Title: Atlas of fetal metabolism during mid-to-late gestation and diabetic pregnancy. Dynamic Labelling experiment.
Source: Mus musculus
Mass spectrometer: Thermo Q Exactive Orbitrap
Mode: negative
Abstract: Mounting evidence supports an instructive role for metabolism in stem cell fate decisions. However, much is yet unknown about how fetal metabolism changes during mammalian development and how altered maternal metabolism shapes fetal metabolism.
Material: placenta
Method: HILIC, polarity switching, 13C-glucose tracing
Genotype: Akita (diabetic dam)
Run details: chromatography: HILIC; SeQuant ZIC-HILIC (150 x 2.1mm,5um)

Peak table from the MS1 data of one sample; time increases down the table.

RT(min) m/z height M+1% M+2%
12.10 377.9811 5.4e4 - -
12.10 343.8947 2.2e4 - -
12.10 434.8532 9.3e3 - -
12.10 299.2579 9.2e3 - -
12.10 292.1906 8.2e3 - -
12.10 456.8319 8.0e3 - -
12.16 485.1965 1.4e5 21 -
12.16 206.9485 9.8e4 - -
12.16 507.1782 1.8e4 - -
12.16 168.0567 1.3e4 - -
12.16 529.1598 1.2e4 - -
12.16 185.9630 1.1e4 - -
12.16 326.8501 1.0e4 - -
12.16 281.9015 9.2e3 - -
12.16 260.8786 8.5e3 - -
12.16 262.1438 7.3e3 - -
12.16 281.1495 7.2e3 - -
12.22 345.1262 6.2e4 - -
12.22 367.1080 3.3e4 - -
12.22 416.8403 2.5e4 - -
12.22 473.0719 1.8e4 - -
12.22 523.9371 1.5e4 - -
12.22 256.9137 1.1e4 - -
12.22 208.0964 9.9e3 - -
12.22 498.7981 7.4e3 - -
12.27 187.1186 2.3e4 - -
12.27 125.0592 9.0e3 - -
12.27 72.9682 7.8e3 - -
12.33 159.1123 1.8e5 7 -
12.33 321.0099 1.7e4 - -
12.33 199.1049 1.7e4 - -
12.33 96.9867 1.7e4 - -
12.33 321.8938 1.1e4 - -
12.33 178.0528 1.0e4 - -
12.33 210.0788 8.3e3 - -
12.39 361.0023 9.2e3 - -
12.39 293.8899 8.3e3 - -
12.39 359.8691 8.2e3 - -
12.39 499.9190 7.7e3 - -
12.39 222.9252 7.6e3 - -
